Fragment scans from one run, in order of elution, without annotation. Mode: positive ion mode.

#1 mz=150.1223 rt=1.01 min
84.9757|13
104.0066|8
107.0712|13
107.0856|8
108.0762|12
116.9320|12
120.0844|11
122.0923|11
134.0044|10
134.0959|55
135.1025|100
136.1078|13
144.0460|9
147.9826|11

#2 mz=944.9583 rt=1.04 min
449.0503|100
715.9020|46
726.6666|59
931.3975|29

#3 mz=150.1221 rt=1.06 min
90.9799|19
93.0703|17
107.0732|14
115.0074|17
116.9685|19
118.0623|13
120.0801|34
121.0872|18
134.0967|71
134.1269|22
135.1031|100
136.1075|36

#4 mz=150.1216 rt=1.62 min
106.0663|11
107.0755|23
120.0810|25
121.0918|10
122.0947|5
134.0956|41
134.9485|11
135.1033|100
136.1065|20
150.1241|27

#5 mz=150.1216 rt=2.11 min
97.9735|21
105.0566|13
107.0693|19
108.0786|13
118.0690|16
119.0658|15
120.0815|16
132.0146|5
134.0959|80
134.9410|18
135.1036|100
136.1092|35
137.1654|11

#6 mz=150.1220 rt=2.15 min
104.0025|9
107.0773|11
108.9055|6
116.9319|8
117.0697|9
118.0688|9
120.0804|26
133.0087|6
134.0975|32
134.9390|10
135.1044|100
135.9094|5
136.1079|10
138.0920|19
146.0954|7

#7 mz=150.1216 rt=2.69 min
90.9723|5
93.0665|6
94.0646|7
99.9850|5
103.0529|6
106.0644|7
107.0753|5
118.0624|6
119.9861|6
120.0795|29
121.0851|5
122.0945|5
134.0965|54
135.1037|100
135.1324|4
136.1070|19
150.1235|10

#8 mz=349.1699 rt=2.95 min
101.9487|97
123.0817|97
127.0095|70
136.0859|60
159.0323|100
193.0832|58
198.9230|95
229.9305|80
233.0067|90
236.9635|27
256.1725|88
259.9835|90
303.1891|62
310.8853|53
310.9239|90

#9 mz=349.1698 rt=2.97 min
98.9786|66
100.1144|99
101.9427|100
141.0096|59
158.9319|53
174.8969|69
176.0119|78
177.8969|74
191.0394|68
195.8723|66
215.1067|82
222.9350|54
231.9022|60
235.0798|76
277.0931|63
301.1237|71
302.8564|63
339.1730|84

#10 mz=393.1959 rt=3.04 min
101.9469|78
140.9815|52
149.0160|78
171.0288|57
181.9091|71
194.1052|72
222.8937|65
233.9497|55
243.1367|83
254.9670|67
257.9086|65
275.1128|59
275.9452|68
307.1528|74
311.1664|55
316.9256|58
348.9372|100
368.3644|96

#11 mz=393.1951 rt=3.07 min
101.9508|84
108.0351|70
162.9183|84
165.0258|89
167.0337|75
194.9267|79
196.9156|100
197.0525|86
199.9855|71
214.8880|89
226.9617|84
236.8871|84
277.8028|79
286.9490|100
307.1316|76
315.8846|75
334.8622|95
353.9064|95

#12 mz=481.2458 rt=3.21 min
93.0743|85
107.9731|100
181.0833|75
209.0757|62
216.9557|85
223.9854|96
231.0940|68
247.0687|68
269.9873|71
282.1385|83
317.1098|64
324.2373|65
331.8573|75
347.9787|57
397.1205|68
435.8360|83
450.8581|61
479.3102|59

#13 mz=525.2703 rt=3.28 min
124.0485|76
152.9823|47
277.1231|78
295.1481|59
321.1447|82
323.1414|59
334.1522|42
337.1128|36
344.3459|61
386.8952|34
396.9456|41
405.0555|42
435.0216|70
440.8523|62
444.4239|100
461.1933|67
523.7475|34

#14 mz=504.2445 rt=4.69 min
107.0879|60
137.0979|45
209.1191|44
295.1110|39
297.1075|57
311.1349|60
337.2439|39
338.2653|58
412.2721|48
428.1262|40
444.2819|50
450.2459|52
453.1517|40
486.2506|100
487.2477|87
488.2878|68
496.7907|46
502.4586|44

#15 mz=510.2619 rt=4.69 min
141.0596|42
151.1053|42
183.1190|42
261.1018|52
338.2507|59
390.2460|44
412.2756|42
419.2330|42
455.1790|45
456.2460|76
457.2557|50
472.2521|63
474.2617|100
475.2733|91
487.2512|42
504.2497|73
507.2472|48
508.2639|53

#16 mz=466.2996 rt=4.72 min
147.1167|13
158.0811|21
177.1248|18
199.1454|16
200.1493|16
209.1329|20
213.1624|28
225.1624|18
227.1410|43
227.1779|22
241.1946|13
243.1720|12
295.2048|13
309.2653|10
319.2419|41
337.2510|74
412.2857|100
413.2865|13

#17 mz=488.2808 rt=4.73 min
147.1125|32
159.0776|23
231.0153|31
273.0633|24
294.0826|25
318.9801|24
356.3479|26
363.9088|23
378.0565|32
396.4108|26
410.7957|28
413.2713|100
414.2573|49
431.2694|56
462.8363|25
469.5611|38
470.2807|32
471.3007|37

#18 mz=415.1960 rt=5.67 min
103.0530|8
104.0615|9
105.0689|10
107.0851|17
109.0865|9
111.0407|9
119.0859|100
120.0874|20
133.0617|16
135.0798|28
210.9215|10
214.9210|8
261.9126|8
263.8940|9
286.8986|8
303.1305|9
330.9226|10
356.8779|10

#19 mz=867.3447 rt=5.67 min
107.9669|7
158.9672|4
175.9488|5
185.0793|4
195.0574|4
288.9112|4
419.2449|5
438.0783|6
449.2453|4
451.1920|5
453.1666|100
453.2204|5
454.1649|25
455.1649|12
486.8644|5
510.8344|4
644.8463|5
685.7796|4

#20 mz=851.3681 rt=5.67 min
107.9649|10
214.0750|5
319.1971|5
327.0026|5
412.1361|5
435.2379|6
436.1560|5
437.1916|100
438.1949|32
439.1942|16
581.3391|5
622.9058|4
746.6697|5
775.8808|4

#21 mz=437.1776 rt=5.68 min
135.1196|32
197.9698|46
241.1422|38
249.1783|28
251.0479|30
264.2625|35
275.9648|30
282.9579|36
303.1134|100
304.1290|39
309.9176|30
335.1353|41
337.2043|31
341.9535|43
356.0699|31
373.1158|40
377.1708|46
393.2550|30

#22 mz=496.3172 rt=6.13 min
125.0018|18
135.0069|14
174.0933|20
175.0110|17
181.0170|20
184.0715|100
185.0746|21
198.1584|15
223.1561|19
233.0504|17
313.0873|15
323.1787|15
343.2074|18
382.2916|15
419.1569|18
437.1724|15
451.2656|22
491.2145|16

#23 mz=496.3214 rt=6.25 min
95.0875|10
104.1066|17
125.0007|16
174.1396|8
178.0933|8
184.0717|100
226.9555|10
235.1227|8
282.0110|8
313.2712|21
314.2790|10
358.1605|8
368.1804|9
413.2674|9
478.3228|11
479.3329|11
480.3412|7
496.3273|10

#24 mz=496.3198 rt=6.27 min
107.9649|17
123.0421|18
162.9260|16
184.0717|100
193.0889|18
202.9743|19
217.1198|15
221.0819|15
242.1044|19
251.1185|17
363.2107|18
377.1980|20
379.1719|19
402.1772|16
413.0294|16
437.2510|16
477.3526|20
496.3158|16

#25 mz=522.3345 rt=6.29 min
104.1069|12
163.0100|7
181.0567|9
184.0727|100
185.0758|16
185.1012|8
186.0772|7
193.0864|6
248.9463|6
307.2577|6
322.8344|8
359.0735|6
360.0887|7
368.9150|6
423.2852|8
453.2197|6
465.2634|7
505.3531|6

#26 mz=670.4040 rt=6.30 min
124.9970|14
184.0735|100
185.0752|14
187.1075|15
226.9531|10
237.1448|11
254.1607|13
257.1455|13
260.9315|14
303.1654|14
349.9048|13
381.1824|11
422.8635|15
428.2169|14
475.1978|13
524.7556|15
545.0670|11
655.3200|12

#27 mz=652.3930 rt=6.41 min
107.9608|7
124.9991|9
184.0723|100
184.1087|8
185.0706|9
226.9507|8
321.1664|9
324.8828|8
351.2720|8
378.0064|7
399.1935|7
410.2878|11
427.3522|7
452.2369|7
455.3147|7
533.3058|10
591.3434|7
600.7109|7

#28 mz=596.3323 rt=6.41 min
104.1062|18
149.0184|14
158.9623|11
163.0734|12
184.0726|100
185.0847|11
185.1254|12
299.1933|11
319.1900|11
366.9373|11
377.2600|14
389.1930|12
412.1362|17
455.2892|14
535.3714|12
549.2983|14
593.2809|14
594.3820|11

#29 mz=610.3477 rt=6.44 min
98.9828|18
107.9691|16
124.9969|16
147.1296|20
163.1422|16
184.0718|100
226.9470|13
268.8736|14
279.1748|15
360.9388|15
385.0855|13
388.8399|16
392.8767|19
408.8502|16
421.2240|16
425.8644|15
451.3319|15
601.1406|14

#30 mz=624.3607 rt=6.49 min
133.0662|17
184.0719|100
185.0744|24
200.9593|17
220.9309|15
226.9527|18
312.1885|17
313.0259|18
343.1874|17
352.1861|15
362.1643|17
402.8916|15
429.2711|17
447.9172|15
495.1147|18
504.3192|16
529.8318|17
609.4338|28

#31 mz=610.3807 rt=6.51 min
95.0838|14
184.0724|100
185.0808|19
200.9494|10
222.9117|12
253.1274|11
311.1666|11
329.0430|15
336.9344|10
352.1382|16
357.2393|9
363.2869|12
368.8958|9
378.2737|10
390.8479|10
458.8764|11
465.7013|12
565.3306|11

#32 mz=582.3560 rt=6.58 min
111.0409|19
124.9991|18
126.9538|15
158.9600|16
184.0725|100
185.0766|33
187.0124|21
189.9550|17
200.9581|22
213.0429|20
282.9017|19
305.2344|18
323.1316|19
434.8278|15
450.7956|17
460.2591|16
515.3569|17
580.3485|16

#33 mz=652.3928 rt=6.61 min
124.9989|6
184.0735|100
220.0944|5
226.9534|8
243.0711|5
339.2865|4
394.3011|4
427.2157|4
435.1833|4
467.3723|5
534.2980|4
564.8257|5
623.3867|5
650.4122|5
650.6549|5

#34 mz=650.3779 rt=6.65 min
107.9669|8
184.0718|100
191.1469|10
239.9754|11
263.2057|9
265.2534|10
288.1302|9
339.2906|10
355.1617|9
363.0816|12
365.1322|9
366.1255|8
395.2071|8
403.2354|12
451.2214|9
482.3648|10
520.3011|9
536.2878|8

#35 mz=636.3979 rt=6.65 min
179.0962|14
184.0733|100
185.0813|18
217.1315|16
235.1138|15
245.2046|13
289.1580|17
310.8854|13
357.1748|13
366.8684|16
382.2355|17
438.8574|17
472.3381|13
537.3068|14
574.1682|22
574.3160|19
575.2751|16
633.3999|14

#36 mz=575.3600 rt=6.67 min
104.1082|57
159.1103|58
173.0910|40
175.9461|59
184.0654|51
220.9340|93
261.0919|43
285.2592|39
291.2227|42
333.1964|56
371.1617|100
389.1849|57
403.2674|41
410.8239|69
422.8630|41
451.2892|49
491.8170|46
573.3436|41

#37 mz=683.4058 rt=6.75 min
158.9611|74
169.1054|49
184.0751|100
185.0656|59
203.0932|59
255.0875|66
341.2950|56
361.2294|50
393.0694|51
417.2990|62
452.2533|50
460.8771|52
466.8952|51
542.8288|56
550.3383|57
580.3985|56
610.3923|59
681.3383|55

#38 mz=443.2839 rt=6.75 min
107.9689|74
121.1004|63
141.0901|70
141.1255|75
145.0247|62
163.0173|63
165.0897|70
171.0078|89
181.0188|70
206.0593|100
222.9321|67
231.2088|75
231.9174|88
242.9224|67
252.1811|66
287.8058|63
363.2976|68
373.2810|66

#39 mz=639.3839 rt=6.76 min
137.1351|50
149.0596|64
184.0718|100
200.9548|57
216.9087|53
224.1045|50
279.1977|73
286.1809|55
302.8809|52
304.0423|57
335.1426|55
360.0844|61
382.1772|61
434.8807|51
459.3235|64
553.3026|55
577.3295|69
577.3773|62

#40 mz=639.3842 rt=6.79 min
153.1301|23
158.9586|27
184.0728|100
185.0793|26
247.1280|29
288.9246|21
294.1644|26
298.9144|27
335.1317|27
361.2334|23
389.3380|22
410.3641|24
417.8360|29
457.1338|31
520.1876|21
565.3799|30
591.3092|27
607.3577|31

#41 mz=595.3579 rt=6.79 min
184.0737|100
205.0835|26
213.0599|34
227.1057|20
236.0883|21
237.1138|20
253.0637|21
285.1617|23
290.1539|20
301.1136|20
301.1585|25
321.9192|29
331.1868|21
339.1587|24
371.1540|25
376.9622|22
386.8406|21
474.8327|21

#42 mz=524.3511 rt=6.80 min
104.1069|48
105.1178|8
125.0002|7
137.0628|9
147.0763|7
155.0744|7
184.0745|100
185.0836|9
207.1235|7
220.9369|9
226.9467|8
289.1445|8
341.3048|27
342.3055|13
406.2021|7
448.2923|9
465.3486|7
470.8989|8

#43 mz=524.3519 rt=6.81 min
98.9870|6
104.1066|44
105.1088|12
124.9942|8
142.9419|7
155.0103|11
155.0739|7
166.0573|6
173.0197|7
184.0712|100
185.0775|13
220.9332|6
258.2433|6
324.9138|6
341.2977|7
354.3061|8
372.1657|8
522.5990|6

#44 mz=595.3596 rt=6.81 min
105.1073|25
123.0372|25
129.0109|32
183.0644|28
184.0739|100
185.0733|27
198.0841|30
226.9580|34
235.9928|27
246.9396|28
264.1841|31
295.0277|35
374.1687|26
455.8227|32
458.9851|35
525.3323|25
533.2211|33
586.9503|26

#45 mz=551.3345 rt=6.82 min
135.8326|91
147.9508|79
149.0616|93
184.0699|90
194.9372|69
220.9244|76
241.0735|70
256.1050|80
262.1436|93
270.3102|100
295.1440|71
304.0552|87
315.2437|74
341.3051|86
354.1974|77
453.3320|84
482.3414|91
483.2553|73

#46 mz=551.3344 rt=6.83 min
140.0681|62
181.0506|68
184.0717|100
197.0800|74
284.2208|68
337.2072|57
350.2162|72
350.8869|63
369.2003|57
417.3104|57
431.5080|59
444.2426|59
460.9959|58
478.8210|59
529.2675|56
531.2885|63
549.0681|64
549.3619|57

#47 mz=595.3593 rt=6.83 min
174.0712|17
184.0713|100
185.0770|19
278.1539|15
288.9193|19
301.1578|15
317.1231|18
332.2154|19
346.8575|17
386.4757|17
396.0850|17
398.2425|16
406.0407|15
433.2917|19
474.3330|15
509.2779|21
555.3207|17
593.3470|19

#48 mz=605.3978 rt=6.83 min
123.0395|59
124.9987|44
184.0738|100
194.9318|37
277.7590|48
301.1371|35
332.2227|42
354.8909|38
384.0187|37
402.8509|39
407.2889|41
417.7049|42
420.3162|34
453.4933|46
483.3651|34
543.3049|48
544.3144|70
545.3298|35

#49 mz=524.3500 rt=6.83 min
104.1070|39
124.9965|13
184.0716|100
211.0973|10
226.9612|14
236.1275|10
240.1044|14
249.1840|12
273.9216|12
278.0112|10
319.1038|11
341.3051|35
342.2836|12
342.2966|11
345.0991|14
425.2717|10
447.2805|14
506.3762|10

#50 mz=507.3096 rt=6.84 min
111.0383|79
127.0339|73
165.0536|77
189.1240|77
206.0474|74
238.1440|80
241.1015|74
269.8819|74
283.1180|77
284.9124|100
334.2935|80
393.2186|80
421.2102|97
451.2542|79
476.3072|84
486.3669|83
505.2975|81
505.3288|81

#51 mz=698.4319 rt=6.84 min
104.1100|9
106.9496|11
107.9655|12
184.0710|100
185.0951|10
187.0061|12
198.0842|10
226.9462|9
227.0542|10
237.1010|10
238.0826|11
294.9425|13
369.1659|10
387.1607|10
392.8951|10
419.1823|11
447.3395|11
509.3363|11

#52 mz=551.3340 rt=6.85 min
121.1048|62
139.0175|55
149.0280|61
181.0885|51
211.1411|51
223.1045|86
248.0674|62
262.9258|99
339.1805|55
347.0806|62
360.1334|87
385.3036|53
439.0782|67
440.8649|54
454.0454|52
480.2645|59
513.2299|61
549.3704|100

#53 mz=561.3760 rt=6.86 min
90.9743|68
207.1234|94
224.0717|63
237.0003|68
247.2093|83
252.9972|86
288.9211|80
292.9096|63
293.1957|72
295.1755|74
350.1573|72
365.2729|62
368.8761|100
372.1706|89
434.8640|86
443.2290|94
519.2982|77
559.3696|78

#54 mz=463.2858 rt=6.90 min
107.0445|66
130.9922|94
156.0776|100
184.0730|81
186.1013|72
189.0861|68
198.0538|85
226.9467|98
228.9087|78
289.1483|74
301.2241|74
322.8983|63
331.1867|71
338.1514|75
375.2488|87
377.1824|98
442.0232|79
461.3260|81

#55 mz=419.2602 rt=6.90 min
101.0565|60
123.0817|87
155.0670|92
157.0958|100
162.9462|97
191.1001|65
200.9463|77
207.9319|63
240.0956|90
249.1846|68
264.9261|62
266.8732|70
276.8880|87
286.1169|80
303.1476|82
321.2375|77
360.2543|67
365.3185|68

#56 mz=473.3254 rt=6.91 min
107.9669|76
125.0034|83
129.9851|81
169.0822|73
185.0738|63
225.0409|67
232.7821|60
267.0911|60
271.1656|60
299.9129|87
366.8150|61
396.9616|74
403.9550|100
413.3447|73
414.2799|66
416.2778|60
430.3398|76
437.2495|67

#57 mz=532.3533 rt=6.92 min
104.1064|28
105.1066|8
107.9690|12
126.9693|10
146.9786|13
201.0029|8
209.1103|8
262.9154|9
271.0773|8
342.9038|9
345.0262|8
429.2691|8
433.2846|8
461.3220|12
473.2995|100
474.3032|49
475.2979|8
492.3734|8

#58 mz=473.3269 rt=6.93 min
111.0449|56
140.9602|57
145.0991|71
165.1205|56
200.9521|45
207.1293|55
242.1880|49
278.0949|50
285.0140|52
296.0483|64
299.0969|57
314.8563|59
323.0129|58
417.2262|52
455.0302|48
458.1984|53
465.3703|63
471.3570|100

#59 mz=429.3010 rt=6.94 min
145.0200|46
155.0621|47
158.9634|43
173.0936|39
180.9467|38
185.0875|45
253.1493|38
265.0364|44
267.2181|42
269.3206|35
284.1143|47
311.2947|100
312.3051|42
323.1238|40
333.0839|39
375.1870|37
381.1547|40
392.1628|42

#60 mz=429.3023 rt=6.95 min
90.9744|47
137.0979|62
149.1278|40
186.0473|39
187.1456|43
206.9232|42
217.1962|58
221.0406|39
223.9975|36
226.9500|49
239.0640|38
245.0739|44
302.1923|42
311.2957|100
312.3050|42
318.1953|44
337.8994|41
393.1883|48

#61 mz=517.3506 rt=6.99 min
155.1461|100
158.9645|80
172.9336|76
184.0732|80
191.0256|79
195.0654|83
199.1025|73
236.9174|91
237.1104|82
267.9111|73
276.0935|91
277.1991|80
314.9017|79
349.1857|77
375.2365|80
397.8221|73
401.2072|73
496.3239|86

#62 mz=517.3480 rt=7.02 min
184.0703|65
230.1837|89
262.9178|65
275.1549|77
293.1747|75
343.1536|68
348.2599|77
364.0446|61
381.1537|68
419.4680|72
422.8292|70
423.8365|65
430.0871|53
459.3097|70
461.1840|54
463.8547|63
472.1684|91
486.2924|100

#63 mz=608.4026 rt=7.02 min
124.0460|12
150.0961|9
184.0742|100
185.0761|17
250.9338|10
262.9178|10
265.9534|11
311.2462|10
349.2114|9
353.2469|9
356.9372|11
363.1490|10
404.9227|10
417.3145|10
473.3021|11
483.3608|9
542.3457|12
608.4061|11

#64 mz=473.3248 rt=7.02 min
95.0486|61
105.0951|96
140.9575|81
151.1440|68
171.1090|63
191.0667|68
193.0856|63
197.0297|74
208.0578|73
245.0763|86
253.0094|72
257.2243|77
261.9506|68
361.2401|68
378.1949|80
435.1081|64
442.3069|100
443.2491|68

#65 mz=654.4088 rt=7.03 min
158.9567|12
184.0716|100
184.1135|12
201.9515|13
206.0618|17
238.0796|17
331.1245|12
380.9984|11
394.3719|13
437.1571|13
466.0605|14
480.8438|11
481.1537|13
530.1882|13
607.0425|13
608.2983|11
637.4370|12
651.3092|12

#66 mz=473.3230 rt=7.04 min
109.1050|100
136.0069|50
136.9298|67
165.0691|69
177.0219|67
191.0311|71
198.9593|54
209.0782|58
214.0454|51
230.9000|59
242.9128|54
267.0095|53
292.8956|64
333.1304|59
361.0589|68
401.0637|56
411.3034|48
464.3395|58

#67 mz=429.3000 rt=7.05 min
90.9761|71
123.0419|86
136.1183|83
161.0918|85
163.0731|74
205.0461|86
231.1026|80
246.0526|92
253.0317|79
269.1927|91
279.1407|92
295.2197|89
312.3003|85
315.9372|86
327.1891|82
386.1748|100
392.4221|77
411.2832|94

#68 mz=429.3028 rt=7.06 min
129.0654|54
157.0134|100
158.1100|64
158.9620|72
159.9723|75
167.0644|68
195.1739|71
210.7594|72
226.9465|71
264.9745|72
283.1687|56
285.2118|60
315.2338|58
316.9818|89
319.0686|72
359.2575|72
425.6705|61
427.2610|71

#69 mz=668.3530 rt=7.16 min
125.0646|13
143.0736|10
158.9647|10
184.0723|100
185.0712|11
194.0885|15
207.0547|10
230.1027|10
341.2290|10
341.3076|10
451.2418|12
452.2663|10
483.3658|44
483.4669|11
484.3338|10
484.3721|37
664.5113|17
666.4651|22

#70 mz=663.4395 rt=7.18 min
133.0827|36
146.0311|36
158.9601|35
177.0121|31
184.0720|100
185.0736|31
212.0537|40
218.1098|31
285.0315|30
310.2550|33
342.3153|31
349.0905|31
361.3366|39
382.1666|39
387.2607|31
393.2207|36
422.2505|31
473.3587|31

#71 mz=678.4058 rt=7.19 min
175.1051|8
184.0730|100
186.0748|9
201.0880|6
224.1260|6
270.9863|6
295.2962|8
307.1500|7
338.0976|6
394.6981|6
404.9168|7
487.2961|9
492.3967|7
566.3000|7
619.2818|6
621.0363|6
657.3553|6
676.4615|9

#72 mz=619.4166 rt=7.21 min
149.0208|17
158.9632|20
184.0717|100
185.0874|16
261.9287|17
262.9283|15
290.1539|15
330.9153|21
333.0656|15
361.2750|23
376.9043|19
385.1710|19
393.2827|17
474.2952|16
480.2996|18
584.4380|21
617.3945|15
617.5033|16

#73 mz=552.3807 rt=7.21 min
134.9994|16
184.0728|100
184.1383|25
185.0756|25
237.0801|15
253.0923|18
256.0867|14
261.2141|18
262.9216|15
267.1465|17
270.3110|20
271.1198|16
347.2736|16
360.1260|15
362.2554|14
429.3332|18
453.3335|15
459.1615|19

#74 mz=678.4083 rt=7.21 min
184.0715|100
185.0739|31
198.0959|24
200.9504|34
209.1016|21
242.9287|20
246.0873|24
309.1999|20
323.1416|18
336.9283|17
360.1335|19
365.0334|17
374.2854|19
428.8797|18
449.2072|17
525.2839|17
581.4109|20
674.8113|25

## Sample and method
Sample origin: Acropora yongei
Instrument: maXis
Material: coral tissue extract
Extract: 70% methanol
Method: C18 UPLC, positive ESI, maXis Q-TOF
Dataset: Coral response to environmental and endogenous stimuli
